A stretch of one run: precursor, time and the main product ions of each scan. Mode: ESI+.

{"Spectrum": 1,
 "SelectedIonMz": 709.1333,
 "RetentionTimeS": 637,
 "MZ": [116.051, 172.114, 173.118, 196.080, 269.222, 327.223, 359.223, 376.317, 377.322, 386.033, 387.038, 388.031, 390.299, 393.082, 405.161, 461.281, 527.117, 709.128],
 "I": [17, 48, 15, 11, 10, 15, 13, 27, 24, 100, 12, 57, 16, 10, 13, 10, 10, 11]}

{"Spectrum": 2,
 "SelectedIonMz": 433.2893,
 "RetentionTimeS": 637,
 "MZ": [109.101, 116.047, 142.936, 173.131, 214.138, 220.091, 259.079, 281.159, 311.287, 312.305, 331.216, 389.201, 416.264, 426.313, 430.390, 431.279, 431.390, 433.289],
 "I": [12, 12, 13, 15, 15, 16, 14, 12, 25, 14, 12, 13, 15, 12, 22, 12, 18, 100]}

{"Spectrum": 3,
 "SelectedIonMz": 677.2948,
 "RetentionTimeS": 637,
 "MZ": [215.959, 313.216, 327.228, 328.227, 341.244, 355.182, 357.239, 372.282, 373.291, 376.059, 376.318, 377.324, 378.173, 389.174, 429.285, 565.170, 621.236, 677.300],
 "I": [5, 4, 14, 6, 4, 4, 4, 13, 6, 5, 100, 12, 4, 4, 4, 4, 8, 18]}

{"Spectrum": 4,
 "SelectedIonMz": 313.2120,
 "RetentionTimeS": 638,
 "MZ": [101.948, 105.091, 131.079, 143.088, 149.058, 192.855, 213.092, 228.974, 249.124, 255.243, 275.152, 282.740, 289.043, 293.232, 306.940, 311.202, 311.253, 313.213],
 "I": [5, 5, 5, 7, 5, 7, 5, 6, 5, 6, 5, 6, 7, 6, 5, 5, 9, 100]}

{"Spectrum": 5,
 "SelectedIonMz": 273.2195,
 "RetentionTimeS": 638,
 "MZ": [121.101, 123.117, 135.120, 136.930, 139.135, 156.108, 162.133, 183.937, 214.123, 216.184, 217.154, 243.220, 246.968, 251.006, 254.239, 255.212, 271.245, 273.222],
 "I": [10, 11, 9, 10, 13, 9, 10, 10, 10, 9, 21, 13, 9, 12, 12, 15, 15, 100]}

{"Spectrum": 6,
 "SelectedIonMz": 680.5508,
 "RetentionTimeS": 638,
 "MZ": [327.229, 328.234, 329.238, 376.319, 377.321, 378.138, 378.327, 379.237, 390.298, 677.293],
 "I": [27, 15, 4, 100, 31, 3, 3, 4, 4, 8]}

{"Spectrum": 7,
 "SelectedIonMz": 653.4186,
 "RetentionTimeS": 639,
 "MZ": [222.857, 274.116, 325.210, 327.228, 328.229, 329.238, 337.102, 343.734, 346.090, 346.273, 347.099, 348.105, 348.286, 349.178, 376.327, 430.131, 649.919, 653.423],
 "I": [16, 16, 31, 100, 22, 22, 15, 15, 26, 17, 15, 17, 21, 25, 21, 16, 15, 69]}

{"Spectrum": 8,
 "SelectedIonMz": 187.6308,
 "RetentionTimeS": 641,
 "MZ": [97.993, 100.007, 100.930, 105.933, 124.004, 130.063, 134.096, 135.970, 141.093, 145.981, 149.119, 163.940, 163.963, 169.104, 170.089, 178.190, 182.120, 184.126],
 "I": [100, 47, 22, 29, 32, 41, 26, 33, 44, 30, 39, 74, 32, 31, 43, 32, 28, 35]}

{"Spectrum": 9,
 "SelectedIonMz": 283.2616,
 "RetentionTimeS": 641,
 "MZ": [131.085, 141.069, 141.129, 147.079, 147.116, 158.106, 159.116, 161.128, 175.111, 183.117, 197.134, 201.165, 211.152, 223.163, 235.141, 243.189, 247.253, 283.262],
 "I": [15, 20, 14, 16, 14, 15, 14, 15, 28, 15, 16, 17, 14, 17, 14, 17, 18, 100]}

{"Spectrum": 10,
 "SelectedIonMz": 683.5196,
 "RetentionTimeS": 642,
 "MZ": [308.224, 322.269, 326.236, 327.241, 338.237, 339.241, 344.247, 356.249, 357.248, 384.242, 385.255, 386.242, 386.280, 621.531, 637.519, 638.517, 639.528, 683.522],
 "I": [22, 11, 24, 14, 77, 31, 15, 100, 33, 80, 12, 36, 12, 22, 33, 30, 12, 90]}

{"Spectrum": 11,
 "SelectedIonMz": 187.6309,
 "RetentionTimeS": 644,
 "MZ": [97.990, 100.954, 106.902, 118.942, 133.076, 149.119, 159.968, 162.138, 163.965, 170.001, 172.133, 179.132, 180.182, 182.012],
 "I": [59, 46, 47, 32, 46, 31, 32, 36, 100, 35, 50, 63, 50, 41]}

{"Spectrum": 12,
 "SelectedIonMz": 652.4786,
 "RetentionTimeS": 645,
 "MZ": [128.964, 240.074, 252.268, 259.932, 322.269, 323.271, 324.188, 337.205, 353.196, 354.207, 355.180, 356.229, 401.250, 402.253, 597.459, 598.457, 650.481, 652.481],
 "I": [8, 8, 8, 7, 7, 8, 10, 7, 9, 19, 8, 10, 8, 8, 12, 8, 8, 100]}

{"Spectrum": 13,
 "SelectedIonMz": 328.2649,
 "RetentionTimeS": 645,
 "MZ": [145.100, 160.990, 169.076, 198.014, 202.022, 278.164, 285.276, 289.165, 291.270, 292.055, 297.145, 308.294, 311.296, 318.774, 320.273, 326.221, 326.321, 326.377],
 "I": [49, 43, 40, 40, 45, 60, 45, 73, 45, 43, 47, 50, 43, 45, 100, 42, 55, 90]}

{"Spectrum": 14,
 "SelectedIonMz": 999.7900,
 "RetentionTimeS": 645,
 "MZ": [322.273, 338.235, 356.247, 357.252, 401.232, 401.488, 402.236, 403.235, 419.243, 420.242, 636.946, 637.514, 638.525, 700.515, 701.512, 702.237, 702.520, 704.506],
 "I": [4, 17, 10, 5, 100, 4, 22, 6, 24, 8, 4, 14, 8, 73, 28, 4, 11, 6]}

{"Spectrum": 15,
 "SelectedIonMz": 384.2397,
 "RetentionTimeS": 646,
 "MZ": [167.993, 279.202, 296.196, 308.230, 312.220, 323.277, 325.215, 326.237, 327.232, 327.238, 338.237, 344.247, 356.247, 357.257, 362.262, 364.264, 382.270, 384.242],
 "I": [16, 13, 14, 23, 15, 18, 11, 33, 24, 24, 35, 14, 17, 16, 49, 12, 12, 100]}

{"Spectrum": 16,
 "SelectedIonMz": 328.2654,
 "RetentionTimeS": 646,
 "MZ": [128.111, 139.145, 159.119, 204.083, 244.173, 267.237, 269.235, 271.191, 295.726, 300.285, 302.888, 306.717, 310.307, 310.728, 311.294, 314.733, 319.282, 326.223],
 "I": [69, 67, 84, 67, 70, 75, 69, 69, 79, 81, 67, 99, 80, 70, 71, 80, 85, 100]}

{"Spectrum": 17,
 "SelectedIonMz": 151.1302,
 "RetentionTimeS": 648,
 "MZ": [120.079, 134.096, 135.104, 136.107, 151.131],
 "I": [6, 41, 100, 12, 28]}

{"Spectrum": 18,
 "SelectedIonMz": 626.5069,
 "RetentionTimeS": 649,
 "MZ": [322.271, 323.273, 324.197, 324.280, 325.211, 326.222, 327.228, 328.232, 329.244, 330.246, 331.253, 394.966, 623.030, 624.025],
 "I": [52, 28, 3, 11, 27, 8, 75, 14, 100, 20, 3, 3, 16, 6]}

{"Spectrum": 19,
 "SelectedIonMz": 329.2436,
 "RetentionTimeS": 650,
 "MZ": [95.915, 105.072, 119.087, 123.891, 143.021, 145.100, 187.149, 207.031, 222.904, 228.050, 259.121, 269.227, 272.251, 306.724, 314.124, 315.238, 327.229, 329.244],
 "I": [2, 2, 2, 2, 2, 2, 2, 2, 2, 2, 2, 3, 2, 2, 2, 2, 43, 100]}

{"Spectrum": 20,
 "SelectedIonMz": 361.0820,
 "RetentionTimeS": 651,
 "MZ": [97.993, 116.052, 121.105, 142.080, 172.115, 173.118, 174.110, 177.166, 247.149, 267.178, 312.910, 321.737, 322.272, 338.229, 340.766, 351.157, 359.216, 361.083],
 "I": [5, 13, 6, 5, 100, 5, 13, 5, 5, 5, 7, 5, 17, 7, 6, 11, 8, 36]}

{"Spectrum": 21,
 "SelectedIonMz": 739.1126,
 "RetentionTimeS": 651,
 "MZ": [116.052, 117.058, 118.051, 136.019, 144.985, 172.115, 173.119, 376.321, 391.332, 401.022, 402.027, 403.019, 419.032, 420.276, 440.207, 441.295, 624.077, 739.115],
 "I": [23, 4, 4, 4, 4, 100, 17, 8, 4, 45, 18, 31, 7, 9, 4, 9, 4, 55]}

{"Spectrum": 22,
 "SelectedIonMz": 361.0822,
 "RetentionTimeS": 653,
 "MZ": [116.054, 118.049, 119.090, 142.998, 168.081, 172.116, 259.973, 296.853, 318.280, 321.183, 322.278, 323.195, 323.271, 339.183, 341.251, 354.218, 359.246, 361.082],
 "I": [20, 6, 6, 7, 8, 100, 8, 7, 6, 12, 7, 10, 6, 12, 8, 6, 10, 36]}

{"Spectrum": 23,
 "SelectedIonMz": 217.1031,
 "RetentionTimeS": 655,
 "MZ": [132.095, 135.101, 139.049, 146.996, 147.077, 160.124, 174.107, 175.918, 193.016, 199.998, 203.132, 211.030, 217.104],
 "I": [7, 6, 13, 11, 8, 8, 9, 5, 7, 8, 16, 14, 100]}

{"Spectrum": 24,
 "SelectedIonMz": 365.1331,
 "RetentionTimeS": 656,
 "MZ": [149.024, 232.026, 255.901, 259.210, 265.195, 267.211, 281.938, 312.308, 322.272, 322.680, 323.231, 325.212, 327.233, 334.233, 342.746, 360.187, 363.291, 365.133],
 "I": [11, 10, 12, 11, 12, 12, 12, 11, 22, 12, 12, 15, 57, 12, 12, 11, 13, 100]}

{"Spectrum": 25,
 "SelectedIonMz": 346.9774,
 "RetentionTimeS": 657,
 "MZ": [107.967, 116.048, 122.040, 136.021, 137.033, 179.994, 180.996, 181.989, 257.183, 305.255, 317.212, 317.730, 321.316, 338.240, 345.113, 345.211, 345.237, 346.981],
 "I": [10, 16, 10, 37, 10, 100, 21, 26, 11, 10, 11, 10, 10, 10, 11, 19, 23, 57]}

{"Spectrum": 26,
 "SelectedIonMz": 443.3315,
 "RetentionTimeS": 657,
 "MZ": [140.982, 156.145, 172.113, 204.087, 270.972, 274.159, 279.124, 376.059, 377.307, 384.247, 385.688, 396.404, 401.020, 405.261, 426.321, 435.335, 440.674, 443.332],
 "I": [6, 6, 9, 6, 6, 6, 6, 8, 7, 7, 7, 6, 8, 6, 6, 6, 8, 100]}

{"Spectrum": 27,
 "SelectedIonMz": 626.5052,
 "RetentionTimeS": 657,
 "MZ": [252.149, 274.934, 321.181, 322.272, 323.279, 324.275, 325.134, 325.214, 326.216, 327.227, 328.234, 329.241, 330.246, 331.271, 540.024, 541.013, 623.035, 624.032],
 "I": [10, 10, 12, 86, 14, 17, 13, 75, 19, 100, 30, 65, 13, 10, 10, 16, 75, 31]}

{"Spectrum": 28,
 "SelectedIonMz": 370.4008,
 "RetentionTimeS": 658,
 "MZ": [114.052, 131.024, 184.175, 202.215, 203.143, 210.917, 230.246, 262.228, 303.241, 327.229, 327.986, 328.236, 329.246, 329.299, 330.247, 331.210, 358.011, 370.402],
 "I": [5, 5, 6, 14, 5, 6, 14, 5, 5, 34, 5, 8, 17, 5, 9, 5, 6, 100]}

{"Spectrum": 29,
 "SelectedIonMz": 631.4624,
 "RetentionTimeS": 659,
 "MZ": [173.110, 308.259, 311.261, 322.269, 323.201, 323.278, 324.270, 325.212, 326.215, 327.229, 328.236, 329.245, 330.247, 331.208, 474.540, 565.246, 629.167, 631.470],
 "I": [7, 7, 8, 25, 7, 11, 8, 47, 11, 100, 33, 94, 28, 7, 8, 8, 9, 8]}

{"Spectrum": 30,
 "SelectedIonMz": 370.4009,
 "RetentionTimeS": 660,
 "MZ": [147.118, 149.131, 152.976, 165.984, 192.035, 202.217, 212.236, 227.942, 230.249, 274.931, 295.059, 312.695, 327.229, 328.231, 329.243, 358.006, 360.025, 370.403],
 "I": [8, 4, 4, 5, 5, 14, 5, 5, 7, 4, 5, 6, 23, 15, 17, 4, 5, 100]}

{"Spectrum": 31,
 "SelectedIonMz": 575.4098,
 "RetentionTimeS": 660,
 "MZ": [191.140, 222.192, 231.917, 248.936, 252.042, 274.083, 293.168, 304.233, 309.217, 329.240, 339.053, 339.152, 341.744, 346.896, 496.983, 507.303, 539.101, 575.409],
 "I": [9, 9, 12, 10, 10, 10, 10, 10, 12, 10, 10, 10, 15, 11, 11, 11, 13, 100]}

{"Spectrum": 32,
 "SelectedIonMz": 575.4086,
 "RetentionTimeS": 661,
 "MZ": [99.949, 136.114, 198.002, 244.145, 273.000, 275.158, 289.100, 299.837, 322.261, 417.309, 419.026, 462.962, 494.236, 500.276, 507.097, 509.264, 564.839, 575.414],
 "I": [10, 10, 10, 11, 11, 11, 10, 10, 10, 11, 10, 12, 10, 11, 11, 12, 12, 100]}

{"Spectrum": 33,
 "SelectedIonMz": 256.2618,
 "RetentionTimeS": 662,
 "MZ": [121.101, 124.111, 130.165, 133.100, 141.067, 141.960, 144.135, 158.920, 170.104, 174.922, 189.156, 192.908, 200.198, 210.146, 212.235, 216.937, 244.099, 256.263],
 "I": [6, 6, 6, 5, 5, 4, 10, 6, 5, 5, 4, 5, 9, 5, 22, 5, 6, 100]}

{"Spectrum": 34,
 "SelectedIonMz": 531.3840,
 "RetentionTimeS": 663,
 "MZ": [101.062, 137.980, 189.077, 226.955, 240.113, 249.215, 270.101, 282.279, 316.214, 327.222, 370.093, 404.244, 468.873, 483.246, 486.291, 493.169, 511.336, 531.386],
 "I": [12, 10, 9, 11, 10, 9, 9, 10, 11, 11, 10, 11, 14, 9, 11, 9, 11, 100]}

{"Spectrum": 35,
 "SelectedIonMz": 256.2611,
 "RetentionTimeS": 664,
 "MZ": [102.089, 130.157, 144.087, 144.137, 173.131, 181.106, 182.114, 189.131, 190.110, 194.109, 201.206, 211.088, 215.176, 220.939, 230.093, 231.138, 231.211, 256.263],
 "I": [12, 14, 13, 34, 13, 10, 12, 10, 12, 13, 10, 13, 14, 16, 13, 10, 12, 100]}

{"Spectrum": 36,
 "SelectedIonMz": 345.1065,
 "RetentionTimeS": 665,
 "MZ": [156.138, 157.140, 163.074, 343.220, 345.106],
 "I": [27, 2, 1, 1, 100]}

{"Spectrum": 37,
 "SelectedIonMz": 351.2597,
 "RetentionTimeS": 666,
 "MZ": [133.069, 152.025, 156.137, 216.038, 245.151, 269.170, 271.244, 285.178, 301.210, 303.185, 309.212, 309.308, 313.211, 326.204, 330.224, 335.292, 335.693, 351.261],
 "I": [8, 7, 7, 7, 8, 7, 7, 8, 8, 7, 20, 7, 11, 8, 7, 20, 8, 100]}

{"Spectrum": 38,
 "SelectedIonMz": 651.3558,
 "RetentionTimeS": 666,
 "MZ": [156.137, 157.146, 327.228, 328.236, 329.243, 330.248, 345.106, 346.108, 347.104, 348.106, 649.449],
 "I": [19, 4, 19, 7, 32, 14, 100, 22, 13, 5, 3]}

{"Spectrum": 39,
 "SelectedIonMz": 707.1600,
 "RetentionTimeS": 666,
 "MZ": [100.074, 156.137, 157.144, 172.109, 219.041, 247.932, 345.107, 346.114, 386.039, 464.676, 521.871, 565.558, 622.427, 634.742, 647.298, 652.133, 704.297, 707.161],
 "I": [11, 83, 10, 13, 11, 12, 25, 11, 12, 11, 11, 12, 13, 11, 11, 12, 12, 100]}

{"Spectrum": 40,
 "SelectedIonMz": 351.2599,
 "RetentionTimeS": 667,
 "MZ": [95.089, 115.078, 156.139, 280.896, 281.193, 284.207, 305.244, 307.910, 315.128, 317.272, 327.993, 331.303, 334.924, 335.294, 336.295, 349.177, 349.227, 351.260],
 "I": [6, 7, 8, 5, 6, 5, 6, 5, 6, 9, 5, 5, 5, 19, 7, 11, 6, 100]}

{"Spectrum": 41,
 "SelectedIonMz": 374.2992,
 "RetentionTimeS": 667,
 "MZ": [148.015, 154.946, 165.083, 170.058, 204.089, 217.163, 223.948, 235.898, 251.116, 267.888, 268.005, 282.283, 340.241, 351.276, 355.252, 372.279, 372.348, 374.302],
 "I": [11, 8, 10, 9, 10, 9, 11, 10, 9, 9, 9, 12, 9, 8, 8, 11, 13, 100]}

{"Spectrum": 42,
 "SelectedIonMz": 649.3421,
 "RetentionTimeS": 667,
 "MZ": [156.139, 324.208, 325.209, 327.230, 328.232, 329.245, 330.247, 331.266, 345.105, 346.109, 347.104, 348.102, 349.122, 396.380, 508.253, 618.253, 647.453],
 "I": [23, 4, 4, 16, 6, 17, 5, 4, 100, 19, 18, 4, 4, 3, 3, 3, 3]}

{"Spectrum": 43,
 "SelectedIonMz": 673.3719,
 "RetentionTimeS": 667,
 "MZ": [148.124, 156.138, 157.144, 282.048, 345.104, 346.106, 347.104, 348.105, 349.100, 349.223, 350.099, 351.097, 351.261, 352.265, 353.265, 370.206, 388.063, 639.101],
 "I": [4, 35, 7, 5, 58, 61, 100, 56, 28, 4, 5, 4, 100, 15, 7, 6, 4, 4]}

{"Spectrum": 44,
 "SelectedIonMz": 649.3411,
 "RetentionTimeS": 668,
 "MZ": [156.137, 322.266, 325.214, 327.228, 328.232, 329.243, 330.248, 342.244, 345.105, 345.152, 346.108, 347.106],
 "I": [22, 3, 5, 16, 5, 15, 3, 3, 100, 4, 27, 17]}

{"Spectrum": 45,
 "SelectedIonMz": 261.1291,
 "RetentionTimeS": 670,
 "MZ": [116.048, 128.982, 163.145, 194.026, 194.995, 203.143, 204.146, 207.137, 216.140, 221.193, 234.134, 243.164, 251.918, 251.972, 259.210, 259.233, 259.278, 261.130],
 "I": [13, 12, 11, 11, 10, 10, 11, 12, 10, 10, 19, 9, 13, 10, 14, 12, 12, 100]}

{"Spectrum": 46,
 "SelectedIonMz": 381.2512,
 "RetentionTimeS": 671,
 "MZ": [145.040, 156.090, 184.075, 198.953, 212.206, 235.177, 268.971, 316.164, 325.216, 330.018, 332.202, 339.228, 341.206, 345.736, 359.669, 360.243, 379.289, 381.254],
 "I": [11, 9, 10, 11, 9, 9, 9, 9, 9, 12, 9, 9, 25, 9, 10, 9, 22, 100]}

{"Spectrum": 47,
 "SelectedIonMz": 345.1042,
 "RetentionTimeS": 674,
 "MZ": [104.065, 134.069, 163.077, 169.101, 211.154, 256.264, 270.127, 285.215, 301.172, 304.214, 304.260, 305.261, 313.135, 324.223, 325.220, 325.701, 343.224, 345.108],
 "I": [6, 6, 14, 6, 6, 9, 6, 7, 7, 7, 9, 11, 6, 6, 7, 7, 100, 27]}

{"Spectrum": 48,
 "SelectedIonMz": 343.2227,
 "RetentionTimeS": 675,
 "MZ": [113.960, 115.087, 132.986, 133.097, 156.137, 161.136, 201.171, 212.046, 229.073, 251.240, 267.208, 303.205, 304.257, 310.696, 340.043, 341.209, 341.241, 343.224],
 "I": [3, 3, 3, 3, 6, 3, 3, 3, 3, 3, 3, 3, 7, 3, 3, 4, 4, 100]}

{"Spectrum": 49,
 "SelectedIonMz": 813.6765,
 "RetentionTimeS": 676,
 "MZ": [116.057, 140.135, 172.118, 184.074, 185.076, 365.129, 374.306, 375.311, 376.368, 433.994, 435.001, 439.131, 441.132, 462.281, 473.119, 482.310, 495.336, 813.678],
 "I": [12, 7, 9, 100, 13, 7, 9, 7, 8, 7, 7, 13, 9, 7, 7, 7, 9, 16]}

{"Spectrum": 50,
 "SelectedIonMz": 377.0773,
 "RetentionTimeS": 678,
 "MZ": [98.972, 105.070, 116.053, 137.100, 156.136, 193.016, 222.094, 227.144, 263.842, 293.158, 301.217, 305.181, 323.231, 331.214, 335.183, 374.301, 375.305, 377.078],
 "I": [1, 1, 1, 1, 2, 1, 1, 1, 1, 1, 1, 1, 1, 1, 1, 9, 11, 100]}

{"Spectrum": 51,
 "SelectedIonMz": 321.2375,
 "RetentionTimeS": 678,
 "MZ": [149.057, 156.138, 167.067, 185.937, 197.143, 231.111, 240.042, 262.137, 268.263, 274.241, 278.246, 279.207, 300.727, 301.179, 301.229, 309.749, 312.238, 321.240],
 "I": [15, 16, 15, 16, 18, 14, 15, 15, 17, 14, 36, 15, 22, 22, 16, 15, 15, 100]}

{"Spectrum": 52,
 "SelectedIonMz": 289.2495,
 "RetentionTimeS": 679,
 "MZ": [130.078, 161.097, 176.114, 185.091, 187.152, 220.930, 246.146, 249.087, 258.227, 263.144, 269.221, 269.271, 270.131, 270.222, 273.214, 280.172, 287.237, 289.250],
 "I": [17, 37, 17, 17, 31, 17, 17, 17, 17, 19, 20, 18, 18, 18, 23, 18, 100, 32]}

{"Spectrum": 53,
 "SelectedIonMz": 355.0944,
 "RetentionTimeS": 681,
 "MZ": [141.962, 151.116, 156.139, 189.126, 288.928, 303.201, 312.211, 320.739, 323.224, 333.280, 336.755, 338.353, 339.343, 341.251, 342.794, 353.243, 353.321, 355.094],
 "I": [13, 13, 100, 13, 12, 16, 15, 13, 13, 24, 15, 12, 16, 13, 13, 25, 16, 39]}

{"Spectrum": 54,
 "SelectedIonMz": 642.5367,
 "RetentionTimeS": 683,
 "MZ": [172.110, 173.076, 210.118, 253.098, 323.213, 326.217, 327.229, 328.227, 329.244, 330.245, 331.251, 333.277, 336.284, 337.290, 357.209, 361.904, 379.250, 537.286],
 "I": [7, 6, 7, 6, 6, 12, 31, 17, 100, 27, 7, 9, 21, 16, 6, 6, 7, 7]}

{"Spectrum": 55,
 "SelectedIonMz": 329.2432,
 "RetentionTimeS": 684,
 "MZ": [95.081, 104.067, 105.070, 133.101, 143.980, 158.093, 173.042, 204.091, 217.142, 235.931, 238.162, 244.027, 285.269, 305.853, 313.275, 327.228, 327.368, 329.244],
 "I": [5, 6, 5, 4, 4, 5, 5, 5, 5, 4, 5, 4, 5, 4, 7, 37, 4, 100]}

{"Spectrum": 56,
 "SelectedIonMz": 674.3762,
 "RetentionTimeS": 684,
 "MZ": [116.053, 172.115, 173.119, 229.055, 300.140, 329.247, 335.252, 336.284, 337.102, 337.294, 339.100, 339.283, 341.177, 361.082, 362.086, 363.084, 370.055, 412.246],
 "I": [17, 100, 11, 6, 6, 6, 16, 26, 7, 11, 7, 6, 6, 42, 9, 14, 5, 6]}

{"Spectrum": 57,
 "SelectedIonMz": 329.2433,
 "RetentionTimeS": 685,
 "MZ": [107.085, 114.916, 156.887, 157.104, 187.153, 205.935, 217.195, 241.952, 249.231, 249.888, 265.908, 271.240, 293.942, 309.150, 309.217, 327.227, 327.333, 329.243],
 "I": [9, 7, 8, 9, 7, 6, 7, 7, 6, 7, 6, 6, 6, 7, 6, 33, 7, 100]}

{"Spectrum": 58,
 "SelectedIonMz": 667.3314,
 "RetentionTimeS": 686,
 "MZ": [116.052, 172.115, 173.115, 177.118, 207.182, 319.104, 320.175, 327.228, 329.245, 330.246, 331.260, 346.243, 361.081, 362.083, 363.084, 371.170, 470.205, 572.289],
 "I": [16, 29, 9, 7, 7, 6, 6, 61, 77, 18, 11, 8, 100, 29, 11, 6, 6, 6]}

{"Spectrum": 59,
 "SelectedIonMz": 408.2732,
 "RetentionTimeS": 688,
 "MZ": [116.054, 131.038, 134.997, 142.017, 156.140, 172.117, 184.071, 243.170, 255.217, 323.226, 345.122, 367.238, 367.722, 368.240, 368.285, 369.239, 395.196, 408.275],
 "I": [9, 3, 3, 5, 3, 5, 3, 3, 3, 4, 3, 100, 4, 47, 3, 11, 3, 4]}

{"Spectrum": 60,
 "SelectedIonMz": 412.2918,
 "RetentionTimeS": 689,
 "MZ": [109.101, 156.138, 235.113, 241.157, 282.280, 283.284, 310.310, 364.730, 369.237, 370.243, 371.162, 373.140, 376.319, 377.320, 385.219, 410.224, 410.375, 412.296],
 "I": [4, 5, 4, 4, 57, 11, 12, 6, 8, 4, 4, 4, 100, 20, 4, 5, 6, 32]}

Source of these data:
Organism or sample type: Actinomyces meyeri
Instrument: maXis
Material: biofilm extract
Study: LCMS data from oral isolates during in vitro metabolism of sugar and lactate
